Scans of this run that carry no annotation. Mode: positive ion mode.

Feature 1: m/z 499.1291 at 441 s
95.0955,215; 123.0437,335; 123.0792,232; 124.0456,245; 161.0925,206; 163.0683,206; 179.0483,198; 181.0796,498; 209.0139,262; 223.0658,258; 225.0625,245; 233.1219,206; 237.0886,786; 238.0841,232; 251.1376,193; 253.1053,206; 295.1487,206; 327.1518,249; 361.0341,331; 367.1759,240; 431.0870,335; 499.1319,10000

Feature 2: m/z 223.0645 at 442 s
95.0926,435; 111.0815,679; 113.0579,477; 118.9995,477; 138.9714,445; 140.9640,583; 151.0203,1337; 154.0365,551; 164.9872,891; 173.0378,467; 178.9600,477; 182.9660,551; 190.9994,3320; 192.0000,848; 196.9744,1008; 200.9741,965; 207.0338,5845; 208.0322,1749; 209.0134,2832; 210.0104,700; 211.0109,689; 223.0657,10000

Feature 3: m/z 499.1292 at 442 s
83.0865,1628; 93.0322,1295; 101.0634,1694; 123.0440,6348; 135.0835,1428; 139.1095,1628; 150.0628,1196; 165.0516,1329; 170.9672,1196; 197.0825,1262; 198.0877,1229; 234.9870,1229; 248.2099,1594; 255.1221,1196; 368.1632,1428; 376.9680,1295; 431.1131,1661; 441.1283,1196; 495.8004,1329; 496.2702,1329; 497.2258,1196; 499.1299,10000

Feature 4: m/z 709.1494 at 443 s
123.0414,255; 135.0109,268; 164.1091,304; 181.0820,347; 193.0002,286; 193.0834,535; 197.0817,450; 210.0097,255; 224.0667,602; 225.0577,292; 226.0448,328; 235.1324,262; 248.9892,249; 298.0894,322; 299.1844,298; 324.1564,407; 351.1867,262; 357.0716,396; 431.0912,286; 461.2348,274; 707.5683,316; 709.1494,10000

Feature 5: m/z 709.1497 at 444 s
191.0040,215; 223.0694,191; 225.0632,291; 227.0249,218; 241.0616,165; 267.0074,215; 268.9769,211; 285.0091,274; 286.9960,162; 299.0639,314; 300.0594,159; 301.0618,228; 355.0741,386; 357.0726,274; 369.1671,168; 371.0992,234; 407.2265,221; 432.0922,182; 610.1252,168; 707.3887,185; 707.4985,172; 709.1494,10000

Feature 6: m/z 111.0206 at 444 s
78.9991,3052; 79.9967,1630; 83.9964,1768; 84.9509,207; 88.0040,10000; 88.9998,511; 97.0103,8247; 98.0095,1326; 100.0133,2583; 101.0119,981; 106.0139,3274; 107.0131,580; 109.0189,1105

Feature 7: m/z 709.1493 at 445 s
123.0449,258; 137.0583,162; 137.1064,141; 167.0554,138; 168.0553,151; 168.1167,143; 169.0518,217; 170.9789,164; 211.0953,235; 223.0634,410; 225.0438,256; 225.0662,243; 255.1198,138; 266.9987,206; 293.1360,157; 301.0645,206; 325.9807,151; 355.0771,170; 375.0717,149; 403.1933,157; 707.3724,193; 709.1505,10000

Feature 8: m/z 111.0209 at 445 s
77.9427,465; 78.9985,1802; 79.9959,886; 83.9957,1066; 87.0050,1351; 88.0046,10000; 89.0024,1532; 97.0107,8125; 98.0044,2959; 98.9612,766; 100.0161,1816; 100.9592,375; 101.0115,976; 106.0168,2869; 106.0468,285; 109.0175,1081

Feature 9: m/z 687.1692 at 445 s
123.0424,2384; 149.0441,2808; 207.0333,4961; 223.0638,7422; 224.0612,2019; 225.0440,10000; 227.0250,2173; 266.9983,7290; 281.0526,2192; 285.0094,6230; 299.0684,4751; 341.0256,2366; 355.0730,3904; 356.0699,2500; 357.0669,2327; 359.0302,7690; 371.1053,3770; 372.1030,2903; 373.0839,2461; 415.0372,2827; 429.0857,6152; 431.0677,2096

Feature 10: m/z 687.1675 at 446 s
123.0440,3193; 137.0560,3042; 149.0460,4563; 181.0845,2206; 190.9981,4182; 207.0309,3535; 223.0654,4106; 225.0455,10000; 267.0032,6846; 271.1161,2395; 285.0168,7451; 291.1991,2357; 299.0602,4905; 329.1596,2244; 355.0683,8481; 356.0785,7603; 359.0271,3879; 371.1045,6313; 415.0434,3118; 429.0887,9165; 430.0893,3042; 685.3253,2737

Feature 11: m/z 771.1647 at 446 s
96.9347,773; 121.0631,985; 123.0445,1591; 165.0578,1212; 167.0560,985; 179.0052,833; 179.0684,924; 181.0843,1030; 196.9765,894; 197.0760,788; 199.0256,848; 221.1174,773; 295.0802,742; 311.1428,909; 378.1591,651; 381.2004,1182; 415.2759,651; 459.3376,833; 485.2357,667; 769.3792,1273; 769.4316,970; 771.1635,10000

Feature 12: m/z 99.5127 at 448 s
78.9973,1602; 87.0047,1068; 88.0060,2208; 89.0025,753; 93.0038,1675; 97.0099,10000; 98.0073,2257

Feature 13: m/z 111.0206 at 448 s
75.9443,249; 77.9991,748; 78.9998,3081; 79.9974,1711; 83.9989,839; 87.0033,1005; 88.0048,10000; 89.0033,914; 89.9527,316; 93.9979,341; 96.0102,714; 97.0099,8521; 98.0073,3796; 98.9646,598; 99.0033,390; 99.0214,349; 99.9545,374; 100.0120,914; 101.0118,399; 102.9573,307; 106.0143,5879; 109.0209,756

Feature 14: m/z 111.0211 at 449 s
78.9999,3599; 79.9958,406; 83.9959,685; 84.9933,209; 87.0078,493; 87.8792,284; 88.0045,10000; 88.0319,203; 89.0015,795; 93.0013,482; 96.0002,302; 96.0171,308; 97.0100,6709; 98.0065,2095; 99.0032,313; 100.0143,830; 102.9591,424; 106.0148,3367; 109.0201,441

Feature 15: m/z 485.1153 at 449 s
83.0873,593; 123.0426,1675; 151.0742,837; 177.0882,580; 211.0999,1327; 225.0404,670; 227.0420,889; 249.9869,670; 254.9727,786; 255.1297,786; 268.9784,645; 343.0080,1212; 345.0202,709; 358.0249,657; 371.0372,1172; 383.1230,734; 399.1731,632; 411.2003,645; 457.1522,4265; 482.3040,748; 483.2519,967; 485.1140,10000

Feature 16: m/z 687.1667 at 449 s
149.0419,2097; 191.0054,1398; 207.0315,2394; 223.0659,5518; 225.0426,2957; 250.9698,1197; 267.0002,1377; 268.9821,1271; 281.0499,2394; 285.0096,1896; 297.0823,1927; 324.9833,1229; 342.0173,1293; 355.0710,3315; 357.0584,1558; 359.0309,3792; 360.0268,1334; 371.1040,1927; 419.0034,1293; 429.0902,10000; 430.0851,4143; 431.0898,2362

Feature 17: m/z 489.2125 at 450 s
225.0411,351; 248.9899,939; 267.0005,417; 268.9814,759; 281.0529,327; 285.0145,387; 297.0197,302; 328.9926,825; 343.0061,573; 345.0186,336; 358.0349,917; 371.0414,721; 372.0423,299; 383.1304,1101; 384.1301,449; 399.1618,406; 457.1494,10000; 458.1495,3208; 459.1507,1749; 460.1465,366; 473.1811,890; 487.1167,456

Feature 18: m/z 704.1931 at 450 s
123.0441,8779; 124.0453,3237; 153.0512,7124; 181.0822,7266; 190.1217,3813; 193.0837,5757; 195.1009,4172; 207.0281,3167; 207.1008,4316; 209.0793,5972; 221.1199,3884; 254.1200,3669; 283.0679,3452; 299.0583,7842; 339.1458,3237; 355.0616,5825; 359.0295,10000; 409.1797,3237; 425.2226,4102; 429.0874,5254; 431.0879,4316; 701.3375,3381

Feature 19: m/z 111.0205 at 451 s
79.0002,3401; 79.9980,1025; 83.9963,2390; 84.9278,232; 84.9436,478; 84.9984,505; 86.9425,246; 87.0065,519; 87.9168,301; 88.0048,8032; 89.0008,3005; 89.9995,396; 92.0085,492; 93.0001,547; 97.0094,10000; 98.0014,1284; 98.9648,437; 100.0142,1161; 100.9481,533; 106.0143,2118; 107.0159,629; 109.0236,683

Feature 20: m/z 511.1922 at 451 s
97.0637,338; 109.0987,290; 111.1151,283; 123.0446,466; 131.0771,317; 137.0584,654; 138.1082,351; 171.0893,270; 177.0937,405; 181.0890,310; 181.1574,304; 195.1455,290; 207.0583,425; 209.0796,351; 239.0477,277; 256.2651,412; 275.0198,283; 282.1035,283; 421.1390,398; 509.2649,412; 509.3455,297; 511.1933,10000

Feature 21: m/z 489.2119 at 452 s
225.0414,304; 254.9707,246; 266.9986,343; 268.9917,449; 297.0207,393; 328.9932,541; 343.0108,682; 344.0135,262; 345.0271,202; 358.0276,464; 359.0292,241; 371.0411,489; 383.1307,707; 384.1295,281; 399.1722,395; 457.1490,10000; 458.1496,3782; 459.1495,1075; 460.1534,352; 473.1802,1078; 486.1144,464; 487.1143,451

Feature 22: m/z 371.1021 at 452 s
91.0578,2834; 95.0845,1123; 97.0634,1685; 121.0596,1818; 123.0416,2487; 165.0875,1256; 167.0557,1337; 177.1661,2059; 178.9639,1844; 183.0671,1577; 222.9413,2754; 255.1132,1123; 267.0047,2273; 267.9971,2646; 268.9872,1256; 281.0529,1444; 285.0113,10000; 299.0653,1256; 350.1836,1203; 355.0726,7700; 356.0733,2300; 369.1953,3235

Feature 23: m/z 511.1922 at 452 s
95.0883,2092; 99.0439,1200; 111.0442,1323; 111.0786,1200; 123.0424,2922; 149.1355,1261; 168.9773,1261; 195.0989,1261; 197.1233,1354; 237.1134,2339; 237.1501,2369; 249.1182,1415; 253.0968,1293; 267.1185,2123; 283.2646,1415; 284.1229,1230; 295.1089,1138; 323.1566,1200; 325.1461,2000; 509.2498,2031; 509.2925,2062; 511.1978,10000

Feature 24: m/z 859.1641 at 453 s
123.0411,923; 139.0096,767; 147.1226,697; 150.0434,645; 249.1090,1080; 267.1276,836; 281.1379,679; 303.1381,662; 306.1998,871; 342.1557,662; 345.1494,645; 349.1548,1428; 365.1524,1167; 368.9527,801; 409.2366,732; 445.2149,732; 457.1965,767; 723.3646,662; 856.4375,923; 857.4402,1742; 857.4918,679; 859.1628,10000

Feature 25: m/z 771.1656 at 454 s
123.0426,3867; 142.9846,1099; 153.0889,1236; 156.9980,938; 164.9869,961; 165.0535,1167; 180.9773,1121; 181.0900,1578; 183.0950,961; 189.9849,984; 191.0734,938; 193.0797,961; 209.0794,1259; 219.1094,961; 254.1186,1373; 288.0348,1053; 424.2002,1327; 441.2002,1556; 453.2142,1030; 767.4368,1418; 768.4131,1030; 771.1633,10000

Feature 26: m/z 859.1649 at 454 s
95.0126,1381; 97.1034,1381; 99.0436,1604; 123.0414,3508; 127.0742,2798; 138.0612,1903; 161.1006,1829; 181.0791,1567; 191.0084,1680; 204.9816,1493; 209.1197,2576; 229.0324,1493; 235.1262,1381; 277.1076,1493; 340.1791,1567; 365.1572,1567; 429.2114,1940; 475.0099,1680; 483.2595,1604; 855.4069,1604; 857.4408,1829; 859.1535,10000

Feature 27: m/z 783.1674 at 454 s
123.0426,1619; 125.0196,996; 175.1102,1038; 186.9881,1017; 207.0371,1162; 207.1450,1307; 281.0477,975; 282.0525,1141; 293.1346,1287; 299.0612,1577; 301.0592,996; 313.1258,1017; 337.1656,1058; 355.0702,975; 356.0737,1100; 371.1056,1141; 459.2288,1183; 493.2276,1017; 779.5486,996; 781.4020,1183; 781.4986,1162; 783.1747,10000

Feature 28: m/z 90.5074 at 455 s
78.2160,465; 78.9976,1240; 80.5529,543; 88.0040,10000

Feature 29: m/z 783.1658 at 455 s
101.0682,1558; 181.0824,1799; 225.0705,1454; 234.1588,1833; 235.1269,1418; 237.1419,1418; 255.1208,2111; 268.0000,1522; 279.1177,1418; 311.1446,3044; 345.1454,1869; 359.1764,1384; 360.0212,1522; 374.0896,1418; 415.1913,1349; 479.2231,2388; 497.3922,1384; 502.3165,1384; 779.3931,1488; 780.4006,2457; 780.5181,2076; 783.1697,10000

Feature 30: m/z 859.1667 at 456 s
112.0837,440; 191.0696,624; 192.0809,389; 195.0946,604; 205.1246,645; 256.8623,389; 264.1662,471; 284.1326,501; 285.0059,737; 297.1324,389; 300.0740,420; 325.1655,532; 418.9945,389; 420.9919,532; 428.2338,614; 441.2066,573; 471.1698,399; 489.2209,389; 599.2367,440; 758.5843,399; 855.5660,399; 859.1628,10000

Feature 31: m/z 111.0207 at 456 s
78.0006,291; 78.9992,2703; 79.9966,611; 83.9962,625; 84.9952,541; 87.0030,254; 88.0042,8569; 89.0032,1975; 90.0028,385; 96.0105,296; 97.0103,10000; 98.0069,2671; 99.0061,461; 100.0149,1890; 101.0117,404; 106.0156,2233; 107.0113,1091; 109.0203,705

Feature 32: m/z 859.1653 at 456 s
80.0239,635; 95.0907,805; 123.0411,883; 164.0800,604; 165.0499,743; 194.1237,619; 195.1074,666; 197.0802,666; 241.0427,712; 248.9937,929; 261.1590,1254; 271.0613,789; 305.1430,774; 386.1811,650; 443.2276,635; 455.2345,650; 467.2474,759; 475.2256,696; 507.3472,619; 524.9586,759; 593.4759,712; 859.1617,10000

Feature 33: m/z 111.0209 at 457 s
78.9993,2661; 79.9998,275; 83.9975,1292; 84.9469,256; 84.9953,466; 87.0061,558; 88.0045,10000; 89.0030,959; 93.0008,333; 96.0088,684; 97.0099,9111; 97.9508,203; 98.0069,2629; 100.0133,1322; 101.0102,455; 106.0151,3250; 107.0144,1143; 109.0191,1151

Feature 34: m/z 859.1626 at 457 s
79.0552,2180; 101.0964,1943; 123.0431,1991; 139.0770,1896; 143.0645,2654; 151.1477,1801; 181.0816,1943; 193.0867,2939; 207.0987,2037; 216.0183,1801; 221.1202,2512; 237.1093,2369; 239.0909,1896; 353.1984,2037; 377.1705,2369; 413.3529,2369; 424.2103,2228; 497.2476,2322; 513.3559,2085; 521.2883,1848; 857.4039,3176; 859.1710,10000

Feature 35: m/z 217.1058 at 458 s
81.0700,1331; 98.9961,684; 116.9465,1079; 126.9713,1115; 133.9325,863; 172.9600,612; 215.0204,1151; 217.1077,10000

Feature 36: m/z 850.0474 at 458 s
123.0434,621; 125.0585,482; 165.0551,649; 175.9893,630; 226.9324,510; 227.9270,676; 230.9305,621; 245.9336,1214; 248.9155,463; 299.9293,537; 322.1644,463; 411.1594,510; 421.2010,537; 655.9664,473; 675.9669,751; 807.9987,10000; 808.9949,1177; 846.1892,908; 846.4951,593; 847.2014,936; 848.3456,473; 850.0405,881

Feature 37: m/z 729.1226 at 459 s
91.0579,4429; 147.0667,6094; 149.0449,6855; 150.0471,2389; 167.0571,8193; 221.0864,3765; 239.0949,8638; 281.0502,3159; 299.0632,2471; 415.0391,2798; 460.9537,3660; 489.0561,3403; 534.9706,10000; 535.9710,3567; 536.9727,2448; 549.0245,2798; 552.9835,2261; 608.9941,4919; 610.9962,2296; 623.0417,8042; 624.0410,3474; 711.1089,3298

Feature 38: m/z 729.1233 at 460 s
147.0662,5010; 149.0473,8389; 167.0571,6030; 221.0869,3560; 225.0438,3257; 239.0951,9751; 299.0625,5347; 400.9872,3364; 415.0363,3452; 418.9900,2666; 475.0007,2487; 489.0609,3918; 534.9735,10000; 535.9695,3452; 536.9756,2898; 549.0245,4758; 608.9985,3203; 609.9898,4258; 623.0408,7656; 624.0443,4365; 711.1046,3738; 727.3945,2522

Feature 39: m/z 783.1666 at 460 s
121.1018,434; 137.0574,1259; 150.0453,621; 193.0950,400; 195.1336,459; 197.0793,425; 224.0626,442; 225.0403,663; 229.0353,408; 269.1349,400; 283.1206,408; 299.0549,425; 300.0611,442; 355.0613,612; 371.1035,451; 372.1089,459; 383.2072,816; 396.2021,417; 419.2045,425; 779.5394,748; 780.4254,493; 783.1653,10000

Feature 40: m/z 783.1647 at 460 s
179.1064,476; 195.1485,359; 197.1152,359; 198.0813,476; 205.1269,352; 215.1356,411; 221.0817,326; 299.0677,372; 329.1683,339; 340.1418,333; 371.2039,398; 372.1090,320; 384.8932,366; 385.1745,503; 401.2026,339; 415.2019,366; 419.1971,503; 425.1959,457; 430.1060,431; 779.4070,548; 780.5031,418; 783.1669,10000

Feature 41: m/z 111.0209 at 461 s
78.9996,2450; 79.9961,374; 83.9967,1313; 84.9918,258; 88.0047,10000; 89.0012,1082; 91.0061,731; 96.0101,714; 97.0098,9023; 97.1300,214; 98.0064,2428; 98.9615,698; 98.9971,280; 99.0142,615; 100.0140,818; 101.0134,571; 105.1028,264; 106.0156,5879; 107.0139,764; 109.0209,714

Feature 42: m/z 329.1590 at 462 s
97.0669,1609; 111.0434,1328; 111.0793,1364; 121.0632,2761; 123.0795,1328; 125.0216,3076; 125.1306,1294; 137.0639,1958; 138.0684,1609; 153.0932,1399; 154.0622,1504; 165.0865,1504; 166.0547,1609; 176.9877,1294; 197.0826,3113; 197.1172,1678; 198.0815,1538; 248.8850,1294; 286.2826,1748; 327.1482,2588; 327.1821,2133; 329.1555,10000

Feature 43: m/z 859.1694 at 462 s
121.0576,1207; 125.1343,1066; 177.9823,1167; 194.0867,986; 195.1003,1931; 207.0996,1026; 209.0817,945; 211.0977,1489; 223.0945,2213; 237.1068,1307; 251.1253,966; 253.1117,1328; 255.1250,1066; 325.1347,925; 357.1544,1046; 395.1651,1348; 431.0686,1328; 459.2199,1107; 537.2347,966; 565.0683,986; 857.4858,1127; 859.1637,10000

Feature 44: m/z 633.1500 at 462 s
181.0840,173; 207.0343,176; 208.0324,159; 223.0649,510; 225.0429,168; 225.0672,160; 227.0403,193; 283.0467,162; 285.0098,198; 287.0085,189; 299.0604,238; 301.0617,163; 329.1539,189; 355.0717,257; 356.0659,193; 357.0709,324; 358.0709,215; 371.1020,230; 372.1026,190; 373.1025,527; 631.3332,173; 633.1525,10000

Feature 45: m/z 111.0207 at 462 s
78.9988,3042; 79.0672,271; 79.9963,543; 88.0046,10000; 89.0019,1400; 90.0014,293; 91.0112,257; 93.0024,315; 93.0710,220; 96.0087,235; 97.0101,4941; 98.0111,2273; 98.9899,345; 100.0135,1818; 106.0149,1627; 107.0119,557; 109.0192,975; 109.0613,293

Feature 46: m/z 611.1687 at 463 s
149.0452,1532; 191.0021,1354; 207.0332,2700; 209.0130,1304; 223.0650,4905; 225.0443,4370; 248.9892,1075; 250.9693,1976; 267.0002,3774; 268.9793,1559; 281.0528,1987; 285.0108,4631; 299.0641,2739; 355.0715,10000; 356.0716,2847; 357.0700,1293; 359.0314,1210; 371.1025,5845; 372.1047,1829; 373.0983,1498; 429.0898,1926; 445.1232,1252

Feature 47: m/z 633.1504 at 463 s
191.0017,103; 207.0321,192; 223.0661,184; 224.0654,120; 225.0451,278; 227.0395,137; 266.9995,125; 267.9994,107; 283.0496,108; 287.0085,107; 299.0667,158; 300.0636,109; 301.0609,156; 355.0717,159; 356.0739,182; 357.0698,231; 358.0694,106; 371.1037,184; 372.1029,157; 373.0995,323; 374.0981,101; 633.1515,10000

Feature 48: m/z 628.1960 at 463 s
191.0011,1665; 207.0338,4941; 223.0650,7021; 225.0440,7417; 248.9890,1317; 265.0204,1542; 267.0004,4500; 281.0522,3496; 283.0343,1260; 285.0101,4851; 297.0840,2216; 299.0619,5674; 300.0627,1385; 355.0716,9746; 356.0743,2878; 357.0707,1541; 359.0276,1539; 371.1028,10000; 372.1038,3296; 373.0986,1543; 429.0904,2139; 445.1227,2198

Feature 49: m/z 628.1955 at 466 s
123.0428,1312; 149.0458,1321; 191.0022,1927; 207.0332,4119; 223.0654,7983; 224.0692,1230; 225.0457,7739; 226.0443,1530; 248.9916,2407; 267.0014,2534; 281.0502,2253; 285.0105,3049; 286.0088,1349; 297.0825,3340; 299.0622,3965; 355.0717,9448; 371.1032,10000; 372.1054,2362; 373.1005,2578; 429.0851,3096; 445.1284,1819; 446.1191,1285

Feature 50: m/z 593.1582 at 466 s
99.0483,926; 147.0661,1322; 149.0449,1984; 167.0582,1455; 195.0987,1008; 221.0885,1256; 239.0953,3933; 241.0995,1025; 267.0050,3704; 268.9794,1372; 281.0519,1405; 285.0114,3687; 286.0208,1141; 287.0034,1207; 299.0609,2396; 355.0724,10000; 356.0728,2512; 357.0769,1504; 419.0026,1355; 419.9915,1124; 591.2849,1752; 591.4059,1686

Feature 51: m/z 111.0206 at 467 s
78.9994,1594; 79.9987,622; 83.9974,979; 87.0040,317; 88.0047,10000; 89.0005,392; 91.0064,211; 91.9885,252; 93.0022,500; 96.0100,264; 97.0104,6675; 98.0064,2297; 100.0141,858; 101.0117,535; 106.0146,1968; 107.0128,246; 109.0219,771

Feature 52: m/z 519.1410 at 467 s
91.0575,1681; 123.0431,4099; 137.0601,1829; 147.0665,4395; 149.0463,8818; 167.0572,6226; 168.0550,2330; 183.1023,1770; 265.0202,2419; 281.0526,2773; 299.0636,10000; 300.0636,3953; 301.0652,3186; 344.9799,3894; 345.9815,2686; 359.0241,2920; 415.0390,8467; 416.0433,2595; 444.2449,2153; 516.2939,2095; 517.2511,3333; 517.3969,2389

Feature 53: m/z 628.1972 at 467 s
99.0440,2542; 123.0441,2377; 137.0554,2542; 147.0652,3267; 149.0445,2805; 179.0714,2839; 207.0331,2905; 223.0656,6567; 224.0636,2739; 225.0464,6138; 226.0371,2244; 255.1212,2145; 266.9981,5513; 267.1213,2871; 285.0104,6270; 297.0838,2410; 299.0638,5645; 355.0764,10000; 356.0721,3894; 371.1012,5312; 372.0972,3003; 429.0857,2739

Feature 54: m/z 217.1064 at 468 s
94.9010,1006; 105.0760,390; 126.9655,1039; 132.1003,552; 133.9311,2338; 137.0479,779; 153.9370,1136; 160.9529,1039; 161.0279,1136; 170.1224,584; 174.0982,1201; 188.0999,812; 199.0625,844; 217.1052,10000

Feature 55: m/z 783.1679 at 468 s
104.1094,471; 123.0426,1587; 143.0717,404; 149.0962,519; 177.0885,500; 177.1348,452; 181.0872,942; 197.0816,481; 207.0400,471; 209.0765,645; 225.0757,442; 271.1552,481; 299.0638,760; 341.1567,442; 357.0855,461; 372.1034,625; 380.2086,461; 385.1856,740; 780.5032,558; 781.4025,404; 781.5053,567; 783.1683,10000

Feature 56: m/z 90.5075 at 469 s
78.9992,861; 79.9959,930; 84.9481,605; 88.0049,10000; 89.0018,1976

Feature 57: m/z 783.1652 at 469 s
123.0412,1423; 123.0806,1681; 164.0797,1029; 181.0810,909; 194.0854,858; 246.0984,772; 252.1233,892; 265.1429,1321; 271.1041,755; 332.0063,755; 335.1867,927; 340.1820,909; 355.0674,909; 372.0998,1115; 373.0974,1080; 403.1854,1544; 460.3854,1166; 695.0259,755; 779.4860,927; 780.5334,840; 781.5452,927; 783.1647,10000

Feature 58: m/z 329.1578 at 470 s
86.1061,1388; 97.0274,1459; 137.0586,5767; 137.0937,1246; 138.0667,1423; 151.0714,1815; 151.1140,1566; 153.0550,1531; 181.0896,3416; 183.0619,3738; 183.1028,1317; 195.1015,2064; 195.1199,1282; 197.0819,1708; 213.1166,1246; 240.8712,1246; 245.8857,2491; 253.1097,2206; 255.1196,2029; 327.1426,3809; 327.1753,3594; 329.1541,10000

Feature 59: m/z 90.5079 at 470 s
76.9345,654; 78.9994,8306; 87.0043,1000; 88.0057,10000; 89.0023,4270

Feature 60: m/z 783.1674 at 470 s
115.0782,864; 123.0435,1285; 123.0792,902; 135.1191,1017; 137.0558,941; 179.0678,1305; 197.0794,1344; 209.0784,1036; 223.0635,1229; 235.1377,883; 255.1215,1209; 256.1209,1344; 356.0768,1017; 357.0811,921; 403.1907,941; 423.2433,1056; 448.0374,883; 467.2662,979; 779.4055,902; 780.3998,921; 781.3977,921; 783.1699,10000

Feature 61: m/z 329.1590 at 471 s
86.0961,1313; 99.0807,1423; 109.0978,1570; 123.0417,2445; 129.9381,1533; 131.0941,1350; 137.0558,3430; 141.0016,2627; 141.0555,1970; 167.0696,2043; 172.0199,1570; 188.0040,1642; 197.0806,2153; 197.1227,1350; 211.0247,1350; 245.8798,1862; 255.1298,1387; 259.8783,1387; 271.1359,1788; 308.9024,1423; 327.1860,2117; 329.1593,10000

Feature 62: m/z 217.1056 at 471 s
119.0786,1047; 124.0829,367; 133.9292,1388; 144.0826,942; 147.1154,864; 156.9795,733; 206.9390,654; 217.1060,10000

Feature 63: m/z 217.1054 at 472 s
97.0628,742; 117.0578,649; 132.9653,882; 133.9288,719; 142.0767,487; 151.9447,1438; 168.9903,882; 170.1241,1207; 178.9816,580; 182.0904,952; 183.0090,719; 193.0267,905; 195.0082,789; 201.0950,905; 217.1056,10000

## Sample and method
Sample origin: Eggerthella lenta
MS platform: maXis
Study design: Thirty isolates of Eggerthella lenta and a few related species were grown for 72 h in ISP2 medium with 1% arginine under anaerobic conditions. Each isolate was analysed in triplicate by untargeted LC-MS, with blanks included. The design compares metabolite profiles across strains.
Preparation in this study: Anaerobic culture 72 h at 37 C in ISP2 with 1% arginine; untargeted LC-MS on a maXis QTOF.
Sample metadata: time: 72 h; method: maXis; strain: CC82BHI2; medium: ISP2 with 1% arginine; setting: anaerobic, 37 C
Dataset: UCSF E lenta cultures of 30 isolates
Accession: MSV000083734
